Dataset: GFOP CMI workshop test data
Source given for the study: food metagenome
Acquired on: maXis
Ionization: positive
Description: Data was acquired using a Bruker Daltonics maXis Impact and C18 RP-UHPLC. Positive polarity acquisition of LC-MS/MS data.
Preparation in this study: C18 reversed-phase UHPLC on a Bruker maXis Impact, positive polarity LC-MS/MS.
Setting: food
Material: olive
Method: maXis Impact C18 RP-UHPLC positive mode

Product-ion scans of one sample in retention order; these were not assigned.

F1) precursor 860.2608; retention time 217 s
# m/z (Th)|Abundance
114.105|2
239.126|2
466.116|6
552.150|89
553.153|25
554.154|5
714.204|5
716.187|2
860.262|100

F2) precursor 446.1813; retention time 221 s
# m/z (Th)|Abundance
114.103|42
137.059|56
180.104|26
206.082|24
266.140|19
292.119|48
293.125|11
310.132|26
360.144|14
446.184|100

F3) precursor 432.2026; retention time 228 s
# m/z (Th)|Abundance
114.104|77
137.061|23
164.072|21
250.108|9
318.132|9
353.183|12
385.213|99
386.214|51
430.189|12
432.201|100

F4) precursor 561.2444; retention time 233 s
# m/z (Th)|Abundance
114.103|81
137.059|28
232.134|37
250.109|36
251.114|21
252.125|17
276.124|39
517.258|29
529.216|22
561.246|100

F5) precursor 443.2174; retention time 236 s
# m/z (Th)|Abundance
114.104|17
137.061|18
293.129|13
297.157|5
325.156|49
326.157|13
343.163|14
357.179|13
358.184|5
443.218|100

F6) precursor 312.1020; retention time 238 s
# m/z (Th)|Abundance
72.083|32
97.077|62
114.103|100
137.023|36
137.061|24
138.056|40
164.071|37
165.078|20
256.061|43
303.047|22

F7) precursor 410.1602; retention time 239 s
# m/z (Th)|Abundance
87.046|4
114.103|12
137.059|16
188.070|79
189.074|7
274.107|80
275.110|17
324.122|12
325.124|4
410.159|100

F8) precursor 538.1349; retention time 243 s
# m/z (Th)|Abundance
87.045|3
114.103|7
137.060|5
151.040|12
163.040|5
408.106|5
434.087|4
452.098|66
453.100|16
538.135|100

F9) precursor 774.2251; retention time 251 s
# m/z (Th)|Abundance
114.103|2
466.114|100
467.117|24
468.120|4
628.166|11
629.172|4
774.223|4

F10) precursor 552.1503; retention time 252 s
# m/z (Th)|Abundance
114.103|7
137.060|6
163.040|20
164.043|3
406.090|2
434.091|2
466.114|52
467.117|13
468.121|3
552.152|100

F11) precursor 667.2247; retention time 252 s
# m/z (Th)|Abundance
114.103|100
115.105|5
137.061|10
163.037|3
313.071|6
563.213|14
564.215|4
622.030|29
623.026|3
667.225|9

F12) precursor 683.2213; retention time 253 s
# m/z (Th)|Abundance
97.077|6
114.103|100
115.107|10
137.060|14
163.041|17
301.071|23
302.073|6
579.212|13
622.017|6
683.226|13

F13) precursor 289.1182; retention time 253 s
# m/z (Th)|Abundance
103.055|21
114.105|24
135.045|20
137.059|43
192.102|28
202.060|18
233.109|100
261.102|35
270.141|18
278.105|72

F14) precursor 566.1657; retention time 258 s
# m/z (Th)|Abundance
163.039|4
177.055|18
178.087|13
264.124|5
313.071|5
480.130|25
481.132|7
522.140|15
523.141|4
566.166|100

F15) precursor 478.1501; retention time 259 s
# m/z (Th)|Abundance
114.103|26
120.083|4
137.059|24
163.039|7
178.084|5
313.070|3
330.097|4
463.128|8
475.216|6
478.150|100

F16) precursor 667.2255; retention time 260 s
# m/z (Th)|Abundance
97.078|8
114.103|100
137.061|22
163.039|11
165.056|9
622.028|97
623.034|15
664.245|9
665.239|8
667.230|9

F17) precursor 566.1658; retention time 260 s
# m/z (Th)|Abundance
137.060|11
177.055|28
178.087|9
313.071|10
452.098|29
480.131|14
522.176|30
523.146|7
523.179|10
566.166|100

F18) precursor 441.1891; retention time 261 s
# m/z (Th)|Abundance
72.083|8
91.055|11
114.104|85
119.050|23
121.066|7
137.060|100
161.083|11
164.073|8
438.193|10
439.229|11

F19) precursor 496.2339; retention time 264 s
# m/z (Th)|Abundance
114.104|67
121.064|31
137.060|74
147.046|12
258.150|14
360.184|16
493.176|18
494.145|62
494.217|26
496.232|100

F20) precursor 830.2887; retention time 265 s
# m/z (Th)|Abundance
111.044|7
163.039|16
178.088|10
192.066|20
206.081|51
224.091|12
325.092|8
334.128|30
352.139|100
353.143|18

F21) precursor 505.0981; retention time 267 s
# m/z (Th)|Abundance
114.103|5
137.058|7
287.056|100
288.057|18
289.059|3
480.127|10
505.098|7

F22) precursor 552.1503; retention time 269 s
# m/z (Th)|Abundance
114.104|15
137.061|22
329.065|10
452.132|13
480.135|33
481.129|11
481.168|12
508.160|69
509.161|24
552.150|100

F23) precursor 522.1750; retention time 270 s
# m/z (Th)|Abundance
114.103|9
137.059|17
313.070|55
314.076|10
403.080|7
452.098|7
466.114|48
467.116|14
520.161|9
522.174|100

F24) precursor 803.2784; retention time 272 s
# m/z (Th)|Abundance
114.103|100
115.105|5
137.060|3
163.041|2
165.055|3
313.072|3
563.215|27
564.217|8
565.220|2
803.278|29

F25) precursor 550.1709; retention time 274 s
# m/z (Th)|Abundance
137.059|12
146.061|9
188.071|19
313.070|28
360.144|21
450.118|42
451.122|16
506.181|100
507.183|31
550.170|63

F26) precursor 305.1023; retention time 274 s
# m/z (Th)|Abundance
137.022|7
137.060|4
153.019|13
165.019|5
183.029|4
201.056|5
229.047|13
257.046|7
279.110|11
303.050|100

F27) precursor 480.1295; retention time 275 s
# m/z (Th)|Abundance
137.061|11
146.061|10
178.086|58
179.090|7
303.051|6
448.103|6
477.204|6
478.152|11
478.208|4
480.129|100

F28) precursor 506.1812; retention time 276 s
# m/z (Th)|Abundance
114.104|10
121.063|7
137.059|51
138.063|8
287.053|48
288.055|6
436.102|16
450.116|28
451.123|8
506.181|100

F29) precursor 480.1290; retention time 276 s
# m/z (Th)|Abundance
114.103|15
137.060|33
138.064|7
146.060|18
163.039|10
178.086|63
303.049|7
478.151|29
478.226|9
480.129|100

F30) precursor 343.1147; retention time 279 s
# m/z (Th)|Abundance
114.104|7
119.049|7
121.064|9
137.061|26
146.059|6
164.067|9
179.091|6
207.061|9
259.052|5
343.114|100

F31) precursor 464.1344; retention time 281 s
# m/z (Th)|Abundance
114.104|28
120.082|10
137.060|68
146.061|17
178.087|98
287.052|29
288.060|10
432.107|11
462.205|9
464.133|100

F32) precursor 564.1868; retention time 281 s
# m/z (Th)|Abundance
114.104|4
137.060|9
313.070|67
314.074|12
450.119|31
451.124|9
520.197|100
521.201|32
522.199|6
564.186|58

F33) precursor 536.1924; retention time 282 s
# m/z (Th)|Abundance
114.103|8
119.050|4
137.059|22
147.046|4
313.071|11
434.089|5
466.113|66
467.115|17
533.225|4
536.192|100

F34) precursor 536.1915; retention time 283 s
# m/z (Th)|Abundance
114.102|1
121.064|2
137.059|10
164.070|2
165.057|2
313.071|8
452.093|1
466.114|19
467.117|5
536.191|100

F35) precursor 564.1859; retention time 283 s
# m/z (Th)|Abundance
114.102|37
119.049|11
137.059|100
138.064|12
313.069|37
315.087|20
450.122|15
520.198|39
521.199|13
564.184|45

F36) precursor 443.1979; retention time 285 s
# m/z (Th)|Abundance
114.103|8
119.050|7
137.060|19
247.122|15
285.035|6
285.076|100
286.077|5
307.143|25
308.147|4
443.195|40

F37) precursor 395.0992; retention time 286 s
# m/z (Th)|Abundance
91.055|6
114.104|6
119.048|12
121.063|4
137.059|30
147.044|100
148.045|10
172.115|6
186.129|4
274.144|5

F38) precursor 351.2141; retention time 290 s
# m/z (Th)|Abundance
91.055|5
119.050|10
137.059|33
351.214|100

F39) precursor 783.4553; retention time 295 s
# m/z (Th)|Abundance
137.062|19
147.043|18
187.150|18
191.069|23
219.174|21
407.329|64
408.335|25
435.325|36
453.337|100
454.341|36

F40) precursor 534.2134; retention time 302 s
# m/z (Th)|Abundance
114.101|9
119.050|4
137.060|26
285.075|12
436.104|13
437.108|5
464.131|7
506.178|24
507.179|8
534.212|100

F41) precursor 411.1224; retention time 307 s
# m/z (Th)|Abundance
118.063|6
137.061|11
144.079|9
146.061|26
164.072|17
188.070|57
337.118|100
338.122|20
351.134|80
352.137|18

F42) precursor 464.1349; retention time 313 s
# m/z (Th)|Abundance
137.059|17
313.067|8
390.094|8
392.111|21
393.115|6
421.077|5
436.104|91
437.103|28
438.106|5
464.135|100

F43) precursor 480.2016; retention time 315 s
# m/z (Th)|Abundance
119.049|24
137.059|100
164.068|21
242.187|29
300.161|26
312.126|37
326.135|66
344.149|31
344.222|33
480.203|75

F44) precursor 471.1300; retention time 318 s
# m/z (Th)|Abundance
114.105|4
121.066|4
137.062|7
327.185|6
329.066|100
330.070|18
345.194|7
471.126|11

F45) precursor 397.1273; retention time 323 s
# m/z (Th)|Abundance
119.047|5
121.067|6
137.057|5
147.043|17
148.048|6
233.079|8
251.090|8
395.244|8
397.126|100

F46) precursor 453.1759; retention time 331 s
# m/z (Th)|Abundance
111.044|10
149.024|39
155.071|75
156.073|10
193.051|100
237.075|34
255.085|38
281.102|30
409.150|31
453.175|70

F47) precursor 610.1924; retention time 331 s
# m/z (Th)|Abundance
137.060|8
264.123|3
313.071|64
314.074|12
450.119|9
506.183|54
507.183|18
550.171|100
551.177|32
552.180|8

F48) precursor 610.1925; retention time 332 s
# m/z (Th)|Abundance
137.061|12
313.070|69
314.074|14
450.121|7
506.180|66
507.183|25
508.191|5
550.170|100
551.174|32
552.174|7

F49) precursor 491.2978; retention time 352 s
# m/z (Th)|Abundance
135.047|5
137.059|13
145.030|7
163.039|100
164.044|8
491.301|40

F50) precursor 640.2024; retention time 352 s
# m/z (Th)|Abundance
137.061|12
147.046|8
238.107|12
252.124|8
329.067|70
330.070|12
536.194|13
537.194|6
580.180|100
581.186|27

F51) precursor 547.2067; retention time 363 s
# m/z (Th)|Abundance
137.061|28
337.118|100
338.120|27
339.120|5
351.134|26
352.134|9
379.130|22
473.170|81
474.174|24
545.272|5

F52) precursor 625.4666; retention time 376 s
# m/z (Th)|Abundance
393.971|3
455.988|2
475.995|2
477.988|5
540.006|10
558.016|4
622.029|100
623.033|26

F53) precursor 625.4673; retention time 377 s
# m/z (Th)|Abundance
393.971|3
455.988|2
475.993|3
477.990|5
540.007|11
541.010|3
558.018|4
622.029|100
623.032|25

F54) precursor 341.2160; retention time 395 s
# m/z (Th)|Abundance
217.075|17
223.066|10
241.074|31
259.085|100
260.089|11
261.102|12
263.080|11
277.096|53
333.174|64
334.175|10

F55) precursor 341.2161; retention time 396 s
# m/z (Th)|Abundance
121.102|14
185.099|14
217.075|19
241.075|22
245.069|14
259.086|100
261.101|16
277.095|41
333.174|44
334.175|14

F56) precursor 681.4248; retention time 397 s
# m/z (Th)|Abundance
263.237|7
285.184|13
307.166|11
331.190|36
332.193|11
348.159|10
353.173|100
354.179|16
371.185|20
681.428|24

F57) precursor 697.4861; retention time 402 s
# m/z (Th)|Abundance
365.263|3
575.497|2
597.481|2
600.503|2
695.462|2
697.487|100

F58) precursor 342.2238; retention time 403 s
# m/z (Th)|Abundance
121.102|16
185.100|20
217.074|27
241.075|39
245.073|16
259.083|100
263.081|21
277.095|65
333.175|84
335.189|27

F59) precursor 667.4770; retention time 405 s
# m/z (Th)|Abundance
337.100|2
339.289|4
540.008|3
622.029|48
623.033|6
624.036|2
665.460|5
667.475|100

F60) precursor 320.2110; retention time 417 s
# m/z (Th)|Abundance
148.058|13
167.091|10
217.076|13
231.090|11
241.076|31
247.084|10
259.087|100
260.087|18
261.098|12
277.094|35

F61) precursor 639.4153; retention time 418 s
# m/z (Th)|Abundance
259.084|2
295.227|2
351.184|3
369.194|9
387.210|2
476.222|2
511.293|2
595.232|2
621.401|3
639.416|100

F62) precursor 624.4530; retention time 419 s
# m/z (Th)|Abundance
393.971|2
475.994|3
477.990|4
540.006|11
558.016|4
622.029|100
624.453|12

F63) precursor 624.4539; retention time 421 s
# m/z (Th)|Abundance
475.995|2
477.989|4
540.006|10
558.017|3
622.029|100

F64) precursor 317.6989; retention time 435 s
# m/z (Th)|Abundance
93.073|12
133.104|16
149.060|16
189.166|14
201.162|13
216.152|14
224.152|21
225.157|100
247.153|13
256.160|12

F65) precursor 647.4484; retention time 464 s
# m/z (Th)|Abundance
133.088|3
459.292|1
645.428|2
647.448|100

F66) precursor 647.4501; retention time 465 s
# m/z (Th)|Abundance
647.290|3
647.450|100

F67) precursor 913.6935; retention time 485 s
# m/z (Th)|Abundance
259.205|34
277.215|100
278.221|17
295.225|48
511.415|17
529.424|43
530.430|19
547.435|48
548.437|22
841.650|26

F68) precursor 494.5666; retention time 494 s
# m/z (Th)|Abundance
491.304|4
494.566|100

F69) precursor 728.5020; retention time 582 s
# m/z (Th)|Abundance
599.498|13
600.515|7
601.519|36
602.531|7
603.530|10
605.547|5
606.552|5
621.418|5
725.507|9
728.498|100

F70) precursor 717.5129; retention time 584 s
# m/z (Th)|Abundance
233.172|5
239.236|6
263.237|8
575.504|100
576.506|36
577.509|12
589.519|16
590.525|6
599.509|7
621.480|6

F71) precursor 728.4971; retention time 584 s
# m/z (Th)|Abundance
121.100|4
148.994|5
183.046|4
599.496|15
600.512|5
601.516|17
602.529|8
603.540|4
725.499|8
728.497|100

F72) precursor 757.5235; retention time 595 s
# m/z (Th)|Abundance
157.103|4
184.073|39
337.170|5
447.294|3
505.332|4
575.501|7
576.507|4
631.569|10
632.566|4
757.517|100

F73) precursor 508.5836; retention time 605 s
# m/z (Th)|Abundance
203.053|2
254.290|2
506.566|3
508.581|100

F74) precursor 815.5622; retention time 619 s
# m/z (Th)|Abundance
157.103|5
184.071|6
186.124|3
447.295|4
505.336|3
575.502|4
591.501|3
621.425|3
679.456|3
815.558|100

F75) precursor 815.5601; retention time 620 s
# m/z (Th)|Abundance
175.133|3
186.123|3
563.357|3
575.505|4
591.505|4
621.422|4
631.568|4
673.616|3
679.467|3
815.560|100

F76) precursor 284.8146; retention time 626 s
# m/z (Th)|Abundance
115.055|15
135.044|48
143.050|30
171.044|22
201.056|100
202.058|13
210.885|16
228.893|23
233.900|18
238.879|18

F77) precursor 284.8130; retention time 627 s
# m/z (Th)|Abundance
115.055|20
115.964|14
135.044|29
143.050|26
171.042|21
201.054|100
210.888|17
228.891|16
230.888|13
251.909|11

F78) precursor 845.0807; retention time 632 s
# m/z (Th)|Abundance
175.134|4
389.253|4
447.289|5
505.334|4
563.372|5
621.418|6
659.616|5
737.502|7
843.574|8
845.084|100

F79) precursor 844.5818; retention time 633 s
# m/z (Th)|Abundance
117.092|4
175.135|2
447.295|2
505.338|5
563.371|3
621.417|4
679.455|3
737.519|2
795.542|3
844.580|100

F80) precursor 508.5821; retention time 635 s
# m/z (Th)|Abundance
506.560|4
508.582|100

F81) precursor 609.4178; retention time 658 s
# m/z (Th)|Abundance
447.297|7
563.367|6
609.411|100

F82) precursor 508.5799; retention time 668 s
# m/z (Th)|Abundance
254.244|3
254.289|2
508.582|100

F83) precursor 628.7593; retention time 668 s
# m/z (Th)|Abundance
447.284|6
496.318|6
625.389|8
628.755|100

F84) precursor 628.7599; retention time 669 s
# m/z (Th)|Abundance
190.901|4
380.245|3
409.266|3
447.296|3
505.335|5
563.371|4
628.759|100

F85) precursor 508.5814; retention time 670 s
# m/z (Th)|Abundance
253.265|6
254.247|29
255.251|4
271.274|6
281.297|5
282.279|40
283.284|5
299.305|4
310.311|4
508.583|100

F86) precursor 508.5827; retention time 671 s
# m/z (Th)|Abundance
203.050|3
254.248|15
281.295|4
282.279|15
299.305|4
492.549|2
506.568|2
508.583|100

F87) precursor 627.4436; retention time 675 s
# m/z (Th)|Abundance
409.270|14
447.298|16
467.313|12
542.030|16
613.409|14
621.422|13
624.032|100
625.037|27
625.301|16

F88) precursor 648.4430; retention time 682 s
# m/z (Th)|Abundance
389.253|4
438.290|4
648.442|100

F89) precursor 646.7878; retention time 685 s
# m/z (Th)|Abundance
233.174|51
313.196|51
380.242|51
409.266|78
438.287|48
447.287|100
448.298|47
467.305|80
505.339|69
563.382|49

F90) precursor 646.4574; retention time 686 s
# m/z (Th)|Abundance
175.132|55
186.125|57
409.266|75
447.291|100
467.303|60
467.819|56
505.344|52
563.365|57
621.419|69
632.770|54

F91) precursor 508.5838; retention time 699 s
# m/z (Th)|Abundance
282.309|2
508.582|100

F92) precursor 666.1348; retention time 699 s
# m/z (Th)|Abundance
380.248|100
409.271|53
475.290|54
505.330|58
583.898|64
649.415|69
651.765|56

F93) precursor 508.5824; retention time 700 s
# m/z (Th)|Abundance
507.324|3
508.583|100

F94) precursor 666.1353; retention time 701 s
# m/z (Th)|Abundance
380.246|51
409.763|52
438.285|58
447.301|65
496.348|48
505.334|54
563.382|75
651.428|50
651.763|87
652.106|100

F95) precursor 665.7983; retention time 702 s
# m/z (Th)|Abundance
389.255|70
400.262|51
409.763|50
438.787|52
452.288|100
475.297|56
621.420|52
649.410|54
651.435|52
651.770|52

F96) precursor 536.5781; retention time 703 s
# m/z (Th)|Abundance
282.281|7
284.297|5
534.585|4
536.579|100

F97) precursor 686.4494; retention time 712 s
# m/z (Th)|Abundance
87.046|4
365.735|4
423.259|5
475.289|4
510.325|4
533.341|6
539.354|5
649.420|4
670.784|8
686.449|100

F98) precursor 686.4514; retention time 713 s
# m/z (Th)|Abundance
423.262|5
452.282|6
475.294|5
481.312|4
533.335|4
591.363|5
670.779|6
671.786|6
684.438|5
686.449|100

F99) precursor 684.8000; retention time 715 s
# m/z (Th)|Abundance
87.047|64
409.275|51
452.286|56
475.289|57
533.333|49
568.370|47
649.409|46
670.786|100
671.116|59
671.438|50

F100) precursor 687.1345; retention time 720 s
# m/z (Th)|Abundance
87.045|3
409.272|6
409.767|3
438.285|3
447.293|4
467.309|3
496.331|3
505.335|3
685.436|11
687.135|100

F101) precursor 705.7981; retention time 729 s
# m/z (Th)|Abundance
423.266|4
475.269|4
481.308|9
510.335|8
533.330|6
539.344|4
690.123|6
690.466|8
690.791|6
705.802|100

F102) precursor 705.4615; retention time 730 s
# m/z (Th)|Abundance
394.237|6
417.247|8
423.264|5
475.290|8
481.301|8
510.327|7
690.139|9
690.464|7
690.807|5
705.466|100

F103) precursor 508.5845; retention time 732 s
# m/z (Th)|Abundance
158.966|3
505.340|3
508.583|100

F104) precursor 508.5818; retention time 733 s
# m/z (Th)|Abundance
203.050|3
492.556|5
508.583|100

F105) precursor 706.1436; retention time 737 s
# m/z (Th)|Abundance
409.266|7
438.786|7
467.312|9
475.289|8
525.357|5
706.146|100

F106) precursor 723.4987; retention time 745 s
# m/z (Th)|Abundance
148.997|81
167.007|12
510.328|18
575.504|34
576.515|15
597.484|62
598.493|17
685.440|20
709.813|18
723.496|100

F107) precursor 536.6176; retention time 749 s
# m/z (Th)|Abundance
282.281|8
534.593|7
536.613|100

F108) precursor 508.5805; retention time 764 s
# m/z (Th)|Abundance
507.331|6
508.583|100

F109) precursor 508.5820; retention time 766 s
# m/z (Th)|Abundance
506.561|3
508.581|100

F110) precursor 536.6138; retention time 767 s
# m/z (Th)|Abundance
282.282|6
534.594|4
536.612|100

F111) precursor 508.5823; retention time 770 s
# m/z (Th)|Abundance
507.332|3
508.504|4
508.583|100

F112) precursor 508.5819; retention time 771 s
# m/z (Th)|Abundance
506.565|3
508.581|100

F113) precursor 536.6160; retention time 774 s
# m/z (Th)|Abundance
282.285|5
534.606|11
536.614|100
